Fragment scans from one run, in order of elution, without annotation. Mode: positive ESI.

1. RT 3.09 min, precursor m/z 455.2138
Dominant, 50-100% at m/z 223.0717	195.0767.
Minor, 0-15% at m/z 294.1460	116.0719	224.0744	166.0510	322.1404	196.0815	72.0806	260.1373	167.0786	232.1411	217.0688	295.1472	132.0645.

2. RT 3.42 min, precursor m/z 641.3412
Dominant, 50-100% at m/z 261.1234.
Intermediate, 15-50% at m/z 235.1451	206.1185	234.1142	262.1269	360.1924.
Minor, 0-15% at m/z 217.1562	127.0862	162.0547	136.0776	477.2763	72.0830	236.1483	233.1334	361.1961	169.0986	157.0965	602.0204	495.2946	197.1297	256.1624.

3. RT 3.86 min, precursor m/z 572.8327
Dominant, 50-100% at m/z 187.1435.
Intermediate, 15-50% at m/z 188.1458.
Minor, 0-15% at m/z 215.1393	147.1160	344.1208	86.0976	541.2451	412.1850	143.1165	558.2506	540.2379	169.1341	310.0687	130.0897	260.1980	569.3174	142.1211	343.1639	474.3390	197.1321	261.2030	449.2436	216.1369	183.1159	229.0899	101.0704.

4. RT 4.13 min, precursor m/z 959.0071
Dominant, 50-100% at m/z 430.2310.
Intermediate, 15-50% at m/z 431.2379	216.0990	313.1515	246.1446.
Minor, 0-15% at m/z 228.1349	375.2052	262.1176	412.2174	543.3179	295.1427	333.1796	185.0932	446.2405	247.1506	744.9052	234.1278	316.1476	544.3198	744.3878	432.2343	622.0225	101.0705	758.4149	714.3885.

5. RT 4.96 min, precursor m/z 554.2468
Dominant, 50-100% at m/z 554.2452.
Minor, 0-15% at m/z 536.2299	537.2355	518.2241.

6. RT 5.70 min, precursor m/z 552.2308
Dominant, 50-100% at m/z 413.2357	511.2029	493.1939	395.2265	529.2137.
Intermediate, 15-50% at m/z 431.2453	414.2410	396.2276	530.2191	512.2018	494.1961	547.2231.
Minor, 0-15% at m/z 432.2560	449.2527	531.2219	495.1973	397.2305	513.2089	120.0823	357.2801	335.2432	135.1173	548.2269	393.2142	301.1508	319.1604	399.1179	475.1787	323.1530	189.1649	149.1317	109.0999	347.1261	450.2580	411.2267	415.2378.

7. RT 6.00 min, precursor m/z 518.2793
Dominant, 50-100% at m/z 449.2582	431.2465	413.2376	467.2676.
Intermediate, 15-50% at m/z 432.2491	395.2248	414.2388	450.2637.
Minor, 0-15% at m/z 495.2661	468.2730	396.2331	477.2487	433.2534	464.2442	429.2337	496.2644	431.1348	465.2374	485.2809.

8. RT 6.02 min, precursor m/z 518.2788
Dominant, 50-100% at m/z 413.2380	431.2462	449.2573	467.2674	447.2422.
Intermediate, 15-50% at m/z 465.2502	429.2293	395.2267	414.2393	450.2620	466.2570	495.2629	432.2509.
Minor, 0-15% at m/z 396.2281	448.2456	430.2308	468.2741	496.2681	412.2244	463.2306	411.2201	475.2471	433.2558	451.2569	435.2444.

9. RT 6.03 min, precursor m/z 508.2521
Dominant, 50-100% at m/z 447.2440	429.2303	465.2543.
Intermediate, 15-50% at m/z 413.2658	430.2397	466.2620	448.2448	411.2203.
Minor, 0-15% at m/z 429.7305	401.2596	420.2346	118.0854	431.2421	433.2302	410.2612	449.2555	414.2936	412.2261.

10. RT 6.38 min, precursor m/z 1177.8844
Dominant, 50-100% at m/z 357.2796.
Intermediate, 15-50% at m/z 358.2829	375.2899.
Minor, 0-15% at m/z 785.5912	339.2688	786.5968	376.2931	359.2864	373.2739	355.2644	767.5822	783.5779	393.3012	340.2723	787.6007	784.5804	768.5858	374.2762	195.1386.

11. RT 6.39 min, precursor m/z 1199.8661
Dominant, 50-100% at m/z 415.2823	413.2670.
Intermediate, 15-50% at m/z 416.2863	414.2704.
Minor, 0-15% at m/z 807.5746	433.2931	808.5774	417.2887	434.2964	809.5817	805.5572	357.2803	806.5538.

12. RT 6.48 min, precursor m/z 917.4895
Dominant, 50-100% at m/z 917.4908.
Minor, 0-15% at m/z 443.1176.

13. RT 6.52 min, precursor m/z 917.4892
Dominant, 50-100% at m/z 917.4902.
Minor, 0-15% at m/z 917.3939.

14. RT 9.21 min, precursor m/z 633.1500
Dominant, 50-100% at m/z 633.1507.
Minor, 0-15% at m/z 357.0679	355.0706	356.0697	225.0560	223.0656	301.0640	373.0997	285.0158	358.0687	197.0828	286.0115	371.1069	267.0062	300.0603	281.0526	287.0095	344.7672	123.0430	151.0454	162.9091	361.0242	283.0510	351.1765	110.0125.

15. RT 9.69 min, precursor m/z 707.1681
Dominant, 50-100% at m/z 707.1682.
Minor, 0-15% at m/z 357.0685	355.0716	356.0716	431.0846	361.0207	341.0155	299.0631	371.0944	432.0842	270.0037	359.0298	223.0629	360.0284	358.0630	150.0432	185.8899	372.1140.

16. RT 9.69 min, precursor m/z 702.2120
Dominant, 50-100% at m/z 355.0707.
Intermediate, 15-50% at m/z 359.0303	223.0623	299.0602	371.1022	281.0525	429.0870	356.0721	225.0438	285.0102	300.0638.
Minor, 0-15% at m/z 267.0050	341.0175	445.1126	297.0822	73.0471	224.0624	372.0989	360.0307	286.0083	357.0679	287.0090	361.0254	147.0648	268.9955	430.0890	298.0816	431.0866	641.3679	137.0616.

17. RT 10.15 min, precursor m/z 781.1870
Dominant, 50-100% at m/z 781.1866.
Minor, 0-15% at m/z 356.0718	357.0694	355.0719	299.0620	359.0316	361.0279	371.1037	223.0622	149.0454	225.0599	301.0635	373.0936	300.0632	362.0286	281.0548	372.0996	286.0140	358.0696	432.0844	283.0486	341.0188	431.0867	343.0165	266.9923	224.0603	268.9921	227.0439	223.0908	342.0142	429.0879	267.9924	344.0224	445.1230	91.0565	267.1192.

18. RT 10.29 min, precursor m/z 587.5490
Dominant, 50-100% at m/z 587.5461.
Minor, 0-15% at m/z 123.0421	165.0553	193.0820	585.4221	196.0915	137.0551.

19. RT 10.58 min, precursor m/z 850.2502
Dominant, 50-100% at m/z 355.0706.
Intermediate, 15-50% at m/z 371.1008	356.0708	299.0627	357.0678	429.0886	359.0303	223.0629	341.0167	281.0500	285.0104.
Minor, 0-15% at m/z 372.0992	430.0906	360.0292	149.0459	267.0025	225.0472	373.0974	297.0807	300.0613	445.1210	431.0876	342.0173	167.0563	358.0652	207.0334	224.0672	446.1187	73.0468	301.0642	361.0271	415.0334	432.0884	286.0078	416.0384	298.0842.

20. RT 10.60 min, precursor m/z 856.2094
Dominant, 50-100% at m/z 856.2076.
Intermediate, 15-50% at m/z 357.0699	355.0696	356.0714	431.0872	358.0678.
Minor, 0-15% at m/z 372.1003	301.0584	371.0970	430.0946	361.0250	359.0692	373.0979	341.0147	223.0660	362.0266	300.0658	447.1176	451.2107	73.0479	299.0587	209.0793	417.0381	448.1170	360.0316	167.0529	225.0639	311.1474	283.0473	149.0587	359.0328.

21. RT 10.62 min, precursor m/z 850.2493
Dominant, 50-100% at m/z 355.0699	356.0727.
Intermediate, 15-50% at m/z 371.1026	299.0636	359.0302	357.0677	223.0634	281.0525	429.0869	285.0117	297.0829	430.0889.
Minor, 0-15% at m/z 360.0294	372.1061	300.0611	341.0183	149.0452	282.0503	446.1226	373.0959	431.0945	147.0665	361.0237	342.0194	379.1704	374.0810	225.0461	253.1031	167.0585	286.0193.

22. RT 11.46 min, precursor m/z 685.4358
Dominant, 50-100% at m/z 685.4356.

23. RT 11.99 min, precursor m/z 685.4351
Dominant, 50-100% at m/z 685.4367.
Minor, 0-15% at m/z 226.9518	158.9628	683.6461	90.9777	683.3659	216.9216	683.4316	401.2304	253.1029	311.1413.

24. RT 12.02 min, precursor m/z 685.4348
Dominant, 50-100% at m/z 685.4359.
Minor, 0-15% at m/z 281.1374	123.0414	216.9256	197.0766	267.1200	158.9635	226.9518	683.4332	184.8903	193.0807	209.0804	107.9702	311.1384.

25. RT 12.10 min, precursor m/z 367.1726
Dominant, 50-100% at m/z 184.8928	123.0429	365.1929	80.9489	237.1091	185.8908.
Intermediate, 15-50% at m/z 209.0763.

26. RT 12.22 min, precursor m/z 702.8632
Dominant, 50-100% at m/z 226.9518.
Intermediate, 15-50% at m/z 158.9648.
Minor, 0-15% at m/z 362.9260	90.9776	294.9389	227.9568	430.9176	294.8627	442.8635.

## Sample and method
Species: Acinonyx jubatus
MS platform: maXis
Material: feces
Health: healthy
Time: DAY 5
Treatment: diet change to new meat diet
Method: C18 positive ESI maXis
Project: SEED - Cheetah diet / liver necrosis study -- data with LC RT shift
